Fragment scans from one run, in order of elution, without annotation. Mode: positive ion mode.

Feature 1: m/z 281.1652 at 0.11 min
149.0225	554
150.0255	761
151.0276	999
205.0848	42
206.0880	74
207.0903	169
281.1652	278

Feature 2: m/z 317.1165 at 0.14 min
59.0619	31
98.9785	49
128.9524	33
154.9290	45
172.9523	33
214.9575	64
216.9517	43
256.9643	601
257.9704	25
258.2433	39
272.9732	50
274.9669	46
276.0007	24
282.2026	24
282.2513	43
298.9496	50
299.0778	25
299.1925	31
300.2652	31
300.2921	25
317.1160	999

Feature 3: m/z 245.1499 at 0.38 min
55.0566	43
61.0404	157
69.0687	366
80.9469	999
87.0781	40
104.9906	721
111.1145	165
112.8937	170
113.1330	41
139.1087	694
156.1361	134
157.1191	177
162.9482	214
182.1157	49
184.1295	95
185.1194	46
186.9928	318
199.1417	172
202.1380	45
204.0532	55
227.1353	286
245.1461	984

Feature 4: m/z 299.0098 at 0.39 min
130.9379	78
135.0024	999
135.0802	48
186.9992	110
217.0038	62
217.0824	102
243.0637	41
299.0091	606

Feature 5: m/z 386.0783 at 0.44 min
136.9419	44
138.9360	42
139.9413	64
221.9486	52
222.1292	41
231.0882	71
284.9674	45
288.0944	54
303.9553	45
304.0730	999
304.1246	189
351.1447	88
369.1513	101
386.0765	597

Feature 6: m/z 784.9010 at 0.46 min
136.9382	174
300.9290	257
309.0530	261
398.2445	296
398.9226	334
399.1237	297
425.1227	574
425.1475	536
426.1417	651
440.9128	234
454.9911	237
663.0062	287
664.9246	191
686.9332	875
723.1595	299
724.9475	200
724.9813	999
725.0189	200
725.0419	899
725.0805	400
725.1381	450
725.2192	100

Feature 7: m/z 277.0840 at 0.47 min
112.8951	101
136.9382	5
157.0494	21
161.0459	11
194.0414	5
195.0434	31
203.0901	7
203.1404	5
217.0780	7
221.1129	24
224.1792	10
235.1744	6
242.1215	6
242.1786	7
259.1250	6
260.1939	6
277.0850	999

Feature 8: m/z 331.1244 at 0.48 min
104.9921	970
271.1029	999
331.1248	711

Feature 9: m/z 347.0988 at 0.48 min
120.9655	999
287.0775	805
347.0986	524

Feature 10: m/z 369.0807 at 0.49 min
105.0663	16
112.9015	12
120.9665	20
135.1216	7
136.9397	10
144.9262	8
204.9707	9
218.9409	10
239.0424	9
286.9706	11
287.0623	20
287.0909	42
287.1237	120
287.1639	15
300.9458	8
301.1447	55
308.9608	17
309.0540	52
309.1360	11
316.1997	8
351.1899	8
369.0783	999

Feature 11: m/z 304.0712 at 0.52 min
107.0868	18
111.1153	31
113.0585	57
128.0538	19
157.0605	65
169.0884	18
199.1709	53
212.2372	44
227.1426	93
244.1648	370
249.1218	31
262.9846	36
269.1403	17
269.1739	24
269.2076	25
269.2162	42
287.0670	18
287.1536	45
287.1833	18
287.2049	21
287.2271	27
304.0708	999

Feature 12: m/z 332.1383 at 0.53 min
104.9918	948
105.9962	215
250.1876	55
271.1060	191
272.1063	999
279.2345	219
297.2417	236
315.2534	89

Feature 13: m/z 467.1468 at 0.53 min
241.0079	33
325.0367	32
347.0912	97
365.1014	33
393.0726	41
394.0915	114
407.0345	25
407.1641	37
409.1619	608
450.1463	46
450.1673	46
467.1500	999

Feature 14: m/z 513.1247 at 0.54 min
287.0772	136
287.1603	57
437.1979	76
453.1688	358
455.1717	125
513.1266	999

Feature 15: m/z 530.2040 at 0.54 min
303.1344	72
304.0707	999
454.1702	765
456.1694	120
470.2223	45
513.3787	41
530.1973	208

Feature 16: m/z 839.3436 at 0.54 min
425.1369	528
453.1682	999
839.3438	117

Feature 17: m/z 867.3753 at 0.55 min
453.1685	999
454.3972	52
454.8842	169
867.3762	137

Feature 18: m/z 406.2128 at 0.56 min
105.0695	168
106.0724	90
121.0644	100
122.0671	65
268.1272	46
269.1264	52
346.0215	190
389.1898	999
406.2153	285

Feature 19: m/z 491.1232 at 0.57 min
265.1111	63
357.0502	76
409.1645	999
474.2320	48
491.1259	708

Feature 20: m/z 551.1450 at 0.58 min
453.1674	999
551.1461	162

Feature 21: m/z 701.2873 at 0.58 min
437.1951	545
453.1695	999
455.1699	48
701.2842	364

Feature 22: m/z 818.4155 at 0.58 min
119.0858	94
281.1391	58
387.1817	284
404.2084	184
415.2136	999
432.2406	540
818.4164	275

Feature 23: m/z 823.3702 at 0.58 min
409.1632	256
437.1945	999
823.3712	307

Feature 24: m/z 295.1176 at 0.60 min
95.0906	67
97.0315	72
97.0688	40
105.0722	92
107.0871	58
109.0696	51
109.1067	43
121.1041	45
133.0640	825
149.0226	40
151.0714	57
161.1285	46
162.0976	75
193.1295	41
221.1218	76
222.1357	69
231.2158	62
241.1958	48
249.2235	210
277.2172	999
278.1748	51
295.1176	630

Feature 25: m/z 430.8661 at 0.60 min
119.0846	84
120.0860	42
129.0564	58
133.0643	999
151.0754	42
279.1184	124
279.1351	67
297.1330	832
413.2003	66
414.2064	210
415.2165	153

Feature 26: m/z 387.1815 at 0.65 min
105.0697	474
121.0642	91
133.0643	25
175.0145	132
231.0782	22
267.1221	46
275.0672	40
331.1307	406
369.2049	19
387.1866	999

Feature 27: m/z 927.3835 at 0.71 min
453.1638	87
513.1808	999
867.3618	294
927.3857	658

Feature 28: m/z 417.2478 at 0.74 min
119.0854	999
120.0889	662
121.0920	182
135.0800	131
136.0831	86
283.1442	49

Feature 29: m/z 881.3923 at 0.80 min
453.1686	277
467.1840	999
881.3891	332

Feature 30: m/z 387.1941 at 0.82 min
83.0499	34
175.0153	267
231.0774	47
275.0687	75
313.1219	91
314.1226	349
331.1316	827
370.1880	505
387.1958	999

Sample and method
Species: Mus musculus
Study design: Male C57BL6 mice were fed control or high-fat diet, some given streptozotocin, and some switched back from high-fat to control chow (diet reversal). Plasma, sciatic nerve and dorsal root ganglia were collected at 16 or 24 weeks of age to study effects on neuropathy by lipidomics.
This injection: treatment: high-fat diet, diet reversed to control; time: 24 weeks of age; material: plasma; strain: C57BL/6
Dataset: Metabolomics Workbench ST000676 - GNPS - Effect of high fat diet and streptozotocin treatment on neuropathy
